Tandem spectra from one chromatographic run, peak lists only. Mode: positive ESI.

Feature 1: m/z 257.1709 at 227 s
# Major (50-100%)
257.169
# Moderate (10-50%)
255.158
# Minor (0-10%)
161.132	222.158	91.054	202.103	161.081	207.084	164.975	141.124

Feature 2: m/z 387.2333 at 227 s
# Major (50-100%)
387.235
# Minor (0-10%)
149.057	357.147	192.065	91.052	177.060	109.097	325.090	184.997	349.228	385.221	355.066	331.208

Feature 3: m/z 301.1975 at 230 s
# Major (50-100%)
301.197
# Moderate (10-50%)
206.962
# Minor (0-10%)
299.180	241.111	139.114	233.084	275.042	255.171	299.254	191.109	261.077

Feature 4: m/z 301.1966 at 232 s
# Major (50-100%)
301.195
# Moderate (10-50%)
123.117	299.181
# Minor (0-10%)
177.111	299.145	172.104	81.068	252.128	123.076	165.022

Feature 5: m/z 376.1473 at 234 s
# Major (50-100%)
376.150
# Minor (0-10%)
345.059	131.059	130.059	294.136	105.069	170.052	200.021	87.099	256.078	327.123	219.118	297.122	312.113	339.124	349.122	374.142	197.040	120.075	304.965	350.176	280.080	360.013	366.113	202.100	357.127	168.964	204.030

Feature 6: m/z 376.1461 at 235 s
# Major (50-100%)
376.146
# Moderate (10-50%)
130.062
# Minor (0-10%)
133.106	170.055	127.116	275.112	227.099	334.146	284.222	208.064	235.034	293.125	253.074	171.063	299.062	353.161	272.082	286.105	345.057	226.009	295.833	219.082	244.046	279.079	349.120	146.045	321.094	251.160

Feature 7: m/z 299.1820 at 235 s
# Major (50-100%)
299.179
# Moderate (10-50%)
212.980	297.206	286.046	187.110	257.232
# Minor (0-10%)
130.998	297.171	157.006	220.021

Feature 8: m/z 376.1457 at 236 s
# Major (50-100%)
376.144
# Moderate (10-50%)
130.071
# Minor (0-10%)
99.030	284.958	287.110	173.026	327.126	341.129	151.089	203.084	100.986	309.084	215.026	345.063	158.975	170.058	235.101	283.148	360.082	174.066	341.155	368.132	374.159	363.120	354.105	237.104

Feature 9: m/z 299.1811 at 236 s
# Major (50-100%)
299.183
# Minor (0-10%)
128.075	250.084	136.107	286.059	286.037

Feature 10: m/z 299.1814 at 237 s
# Major (50-100%)
299.183
# Minor (0-10%)
259.056	297.168	250.092	286.048	143.084	241.886	195.136	195.042

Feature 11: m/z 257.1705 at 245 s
# Major (50-100%)
257.172
# Moderate (10-50%)
153.044	159.111	223.164	158.996	229.033	255.067
# Minor (0-10%)
162.005	255.150	127.072	197.110

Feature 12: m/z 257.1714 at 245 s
# Major (50-100%)
257.171
# Moderate (10-50%)
163.028	149.069	161.133	255.155	102.097	184.092	186.111	200.038	222.022	223.189
# Minor (0-10%)
181.078	203.104	169.970	208.060	226.055	235.033	195.132	123.117	230.098	247.134	177.031	207.010	235.158	236.875	248.905	198.103	249.810

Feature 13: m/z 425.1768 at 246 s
# Major (50-100%)
425.180
# Moderate (10-50%)
289.052	287.029	423.235	382.087
# Minor (0-10%)
267.765	370.272	381.874	177.054	329.095	117.090	387.268	395.104	394.732	288.036	394.394	247.082	415.024	354.123	360.096	290.050	392.946	183.039	364.024	210.110	383.099	422.215	150.069

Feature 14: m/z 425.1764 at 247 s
# Major (50-100%)
425.181
# Moderate (10-50%)
287.036	289.050	423.238
# Minor (0-10%)
382.104	381.190	160.089	169.118	250.058	289.153	394.141	409.319	280.061	290.049	217.080	245.058	179.144	231.157	370.226	268.035	216.974	221.020	319.164	382.253	412.105	178.983	368.172	131.047

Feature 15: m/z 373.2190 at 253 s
# Major (50-100%)
373.219
# Moderate (10-50%)
325.123	252.092	318.114
# Minor (0-10%)
244.094	237.090	371.207	293.048	371.230	146.989	193.121	245.034	343.078	249.127	297.165	95.032	189.004	226.019	299.110	305.106	252.029	332.083	261.049	285.998	311.211	230.977	287.966	234.011

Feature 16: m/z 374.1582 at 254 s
# Major (50-100%)
325.121
# Moderate (10-50%)
374.156	211.056	180.071	237.050	313.192	177.009	159.104	293.130	331.127	263.121	244.096	251.107	197.003	149.008	191.118	196.151	293.067	328.970	333.147	150.020	271.127	372.243	145.102	333.108	287.106	259.024
# Minor (0-10%)
312.147

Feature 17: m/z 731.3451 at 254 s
# Major (50-100%)
731.349
# Moderate (10-50%)
569.296	168.950	256.165	492.184	270.153	457.223	356.963	483.560	189.111	335.126	493.214	119.083	456.953	728.338
# Minor (0-10%)
195.066	455.210	272.039	409.191	549.227	307.066	413.084	152.021	323.159	342.021	378.022	633.289	719.339

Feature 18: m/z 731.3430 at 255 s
# Major (50-100%)
731.342
# Moderate (10-50%)
614.990	571.302	414.035	486.940
# Minor (0-10%)
369.262	729.304	201.037	479.004	214.119	494.517	219.070	179.063	224.075	249.032	255.154	477.921	684.297	367.251	298.102	569.254	669.104	541.686	565.534	97.094	357.922	569.279	487.198

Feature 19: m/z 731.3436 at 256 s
# Major (50-100%)
731.345
# Moderate (10-50%)
569.299
# Minor (0-10%)
244.092	634.292	374.177	177.048	412.046	458.225	374.147	457.197	332.053	582.408	334.114	620.259	127.037	147.043	189.120	271.189	537.204	318.115	714.396	252.094	295.068	573.357	728.354	729.349	325.114	668.218

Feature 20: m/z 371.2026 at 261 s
# Major (50-100%)
371.202
# Moderate (10-50%)
255.163	245.136	149.014	369.215	201.012
# Minor (0-10%)
221.107	305.109	279.039	144.100	239.156	249.183	303.144	369.140	266.119	243.065	259.204	185.021	294.235	321.030	109.117	276.014	223.094	311.183

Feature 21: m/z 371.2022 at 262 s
# Major (50-100%)
371.204
# Moderate (10-50%)
323.122	203.108	207.077	252.101
# Minor (0-10%)
109.101	341.072	243.014	105.068	157.089	200.066	285.995	369.200	308.984	355.069	209.126	269.102	288.196	329.066	347.143	317.062	286.079	314.079	284.690

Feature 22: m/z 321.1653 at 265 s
# Major (50-100%)
321.167
# Minor (0-10%)
138.101	283.062	227.876	191.027	157.067	160.039	170.015	117.089	274.930	233.069	143.993	214.025	269.100

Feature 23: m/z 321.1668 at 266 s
# Major (50-100%)
321.166
# Moderate (10-50%)
319.184
# Minor (0-10%)
281.204	230.073	234.036	243.041	263.056	243.068	215.055	81.070	143.094	319.663	249.096	191.011	239.975	319.055

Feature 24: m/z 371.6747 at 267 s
# Major (50-100%)
371.676
# Moderate (10-50%)
343.080	344.081	349.663
# Minor (0-10%)
327.652	357.095	315.089	327.049	358.105	299.050	153.016	328.149	163.073	285.040	314.153	358.183	319.139	341.164	181.018	328.055	327.146	299.133	199.135	270.127	305.142	310.040	255.097	286.048

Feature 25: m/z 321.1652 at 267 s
# Major (50-100%)
321.166
# Moderate (10-50%)
319.072	178.159
# Minor (0-10%)
235.067	319.121	179.977	143.995	247.125	231.098	241.092	319.184

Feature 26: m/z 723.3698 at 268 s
# Major (50-100%)
704.400	705.418	349.235	682.349	371.671
# Moderate (10-50%)
723.367	708.384	698.388	229.140	638.331	221.130	683.383	260.142	635.473	256.137	664.342	392.237	359.190	497.255	449.240	557.175	607.322	636.354	687.371	391.240	581.346	224.136	475.049

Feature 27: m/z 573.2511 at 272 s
# Major (50-100%)
573.251
# Moderate (10-50%)
570.280	177.065	570.317
# Minor (0-10%)
385.413	557.411	250.961	458.092	502.228	173.023	397.101	434.090	220.913	402.181	345.097	269.137	298.042	387.191	541.161	343.159	373.651	445.009	311.052	435.066	511.737	570.216	312.052	559.357

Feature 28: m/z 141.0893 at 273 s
# Major (50-100%)
141.091	81.068	109.064
# Minor (0-10%)
88.982

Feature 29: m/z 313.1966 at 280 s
# Major (50-100%)
313.194
# Minor (0-10%)
149.058	160.065	255.122	311.226	311.184	194.142	311.159	245.098	215.021	230.974	295.228	199.125	266.072	240.139	131.972

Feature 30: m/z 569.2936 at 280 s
# Major (50-100%)
569.292
# Minor (0-10%)
443.201	341.152	457.195	331.135	553.233	506.159	219.019	393.138	410.225	168.055	329.124	448.190	563.974	269.182	407.246	502.076	543.950	319.107

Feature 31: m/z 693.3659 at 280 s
# Major (50-100%)
649.382	693.367
# Moderate (10-50%)
589.356	427.303	428.316	649.445	650.388	395.062	607.357	399.273	473.310	445.316	610.106	223.089	145.048	224.098	569.295	350.224	446.318	185.098	423.146	425.270	199.059	218.102	221.145	472.340	527.082	175.066

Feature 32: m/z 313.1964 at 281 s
# Major (50-100%)
313.198
# Minor (0-10%)
226.069	179.015	145.097	303.120	167.072	150.123	137.035	183.098	146.072	184.058	273.145	149.052	282.046

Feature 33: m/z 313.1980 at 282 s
# Major (50-100%)
313.198
# Moderate (10-50%)
254.055
# Minor (0-10%)
282.051	300.061	243.090	154.026	229.101	311.179	221.745	99.046	123.115	190.107	275.085	285.038	175.074	214.040	306.058	259.915	232.059	282.985	306.123	241.151	249.225	250.166	255.006	81.071	150.055	269.102

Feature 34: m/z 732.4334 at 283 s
# Major (50-100%)
693.402	651.381	467.353
# Moderate (10-50%)
729.327	127.034	449.344	732.433	517.473	97.100	315.051	133.081	303.209	363.092	220.078	383.093	468.355	174.989	373.156	309.166	450.376	559.332	651.460	489.337	599.201	568.268	601.144	89.055	160.029

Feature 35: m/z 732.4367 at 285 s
# Major (50-100%)
729.329
# Moderate (10-50%)
730.334	567.277	732.436	467.347	89.056	337.071	629.224	693.393	729.643
# Minor (0-10%)
117.014	231.049	133.083	283.175	317.052	471.040	474.215	564.038	716.315	446.121	471.336	450.334	406.229	297.062	649.400	405.218	488.036	633.361

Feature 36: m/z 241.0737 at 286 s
# Major (50-100%)
225.041
# Moderate (10-50%)
223.063	226.042	227.022
# Minor (0-10%)
207.033	167.031	223.035	208.040	232.125	209.013	224.110	173.110	169.083	227.069	184.032	177.122	191.004	226.971	224.061	229.062	179.040	197.973	194.991	231.850	149.031	186.016

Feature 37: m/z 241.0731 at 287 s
# Major (50-100%)
225.041
# Moderate (10-50%)
226.048	224.065	223.061	209.013
# Minor (0-10%)
228.010	152.031	141.963	221.064	207.026	167.096	112.953	210.010	227.023	198.966	211.020	159.108

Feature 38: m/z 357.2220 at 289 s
# Major (50-100%)
357.224
# Moderate (10-50%)
344.089	355.210	310.990
# Minor (0-10%)
229.952	303.169	313.020	313.069	345.105	297.028	125.094	132.042	169.009	267.197	173.128	329.072	355.177	213.078	333.852	286.129

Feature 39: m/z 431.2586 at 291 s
# Major (50-100%)
431.262
# Moderate (10-50%)
429.275
# Minor (0-10%)
326.075	429.246	367.196	401.112	298.172	372.249	231.136	407.081	177.053	403.104	407.429	380.061	419.066	396.108	345.101	415.040	253.153	350.197

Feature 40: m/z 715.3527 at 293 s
# Major (50-100%)
715.347
# Moderate (10-50%)
368.078	367.083
# Minor (0-10%)
713.156	554.295	277.141	352.055	360.990	577.274	266.112	417.177	388.999	552.346	257.064	357.151	419.079	568.677	713.328	135.115	164.056	311.055	341.044	507.179	629.665	245.061	405.224	237.148	339.213

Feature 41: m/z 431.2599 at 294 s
# Major (50-100%)
431.260
# Moderate (10-50%)
357.155	429.278
# Minor (0-10%)
295.920	325.036	373.238	345.018	239.023	366.846	421.963	251.179	232.075	273.116	341.121	121.100	309.050	407.067

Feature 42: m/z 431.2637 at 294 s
# Major (50-100%)
431.262
# Moderate (10-50%)
429.275	288.177
# Minor (0-10%)
203.103	387.086	359.033	428.886	251.156	135.067	253.141	283.007	345.098	384.166	427.004

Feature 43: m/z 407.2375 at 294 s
# Major (50-100%)
407.242
# Moderate (10-50%)
281.102	101.059	145.013	391.250
# Minor (0-10%)
332.076	405.238	308.101	313.132	368.084	367.074	217.144	365.098	157.012	210.923	337.181	390.091	375.132	405.192

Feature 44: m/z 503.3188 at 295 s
# Major (50-100%)
503.316
# Moderate (10-50%)
501.300
# Minor (0-10%)
376.997	162.087	331.141	333.018	370.027	263.048	267.097	463.939	483.342	219.082	353.160	414.919	252.926	311.055	344.159	356.091	381.064	438.265	484.356	485.061

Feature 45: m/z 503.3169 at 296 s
# Major (50-100%)
503.319
# Minor (0-10%)
501.301	445.111	172.075	223.027	437.702	445.264	275.142	406.272	389.222	355.098	445.305	420.944	174.897	218.995	409.154	323.103	271.032	461.029	216.123	264.189	332.158	337.958	308.869	147.917

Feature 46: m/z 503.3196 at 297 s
# Major (50-100%)
503.316
# Moderate (10-50%)
501.303
# Minor (0-10%)
167.076	112.988	176.132	275.117	297.154	367.273	234.170	249.097	277.086	400.167	145.028	173.078	501.724	233.174	373.190	500.370	217.003	493.808	412.032	247.172	285.157	483.366	117.089	175.132	264.933	301.075

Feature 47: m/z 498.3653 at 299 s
# Major (50-100%)
498.365
# Moderate (10-50%)
233.174	285.100	335.071	291.228	496.346	117.095	175.137	252.103	98.982	175.025	176.132	298.016	397.211	230.075	105.029	412.173	391.055	155.067	343.090	131.060	373.146	377.152	483.363	351.248	352.251	439.186	187.140

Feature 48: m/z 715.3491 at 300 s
# Major (50-100%)
715.349
# Moderate (10-50%)
553.301
# Minor (0-10%)
156.038	493.131	351.251	427.825	81.069	357.658	494.140	353.219	363.102	157.045	412.987	232.214	329.008	455.224	677.212	688.989	712.345	459.057	618.066	697.647	179.041	225.045	535.198	421.151	439.131	145.018

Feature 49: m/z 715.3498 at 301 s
# Major (50-100%)
715.353
# Moderate (10-50%)
553.300	713.343
# Minor (0-10%)
629.278	224.128	241.133	493.134	219.010	493.160	484.219	395.183	507.167	200.044	363.089	367.128	398.853	185.130	712.978	128.037	127.039	199.014	563.234	644.040	669.191	170.044	241.201	331.146	352.269

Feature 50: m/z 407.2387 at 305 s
# Major (50-100%)
407.237
# Moderate (10-50%)
211.021	347.092	405.159	167.109	183.032	99.080	241.068
# Minor (0-10%)
113.095	101.057	235.126	321.168	95.084	242.078	328.100	387.965	177.048	379.188

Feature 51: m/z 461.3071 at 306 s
# Major (50-100%)
461.308
# Moderate (10-50%)
459.293
# Minor (0-10%)
366.162	279.017	285.171	127.037	458.255	95.079	430.012	445.156	281.056	359.128	333.031	347.866	441.318	442.335	415.962

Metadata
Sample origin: Citrus sinensis
Mass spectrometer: maXis 4G
Preparation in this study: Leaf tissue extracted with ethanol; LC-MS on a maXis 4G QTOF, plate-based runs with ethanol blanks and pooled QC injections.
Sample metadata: strain: Valencia orange; material: leaf; extract: ethanol
Dataset: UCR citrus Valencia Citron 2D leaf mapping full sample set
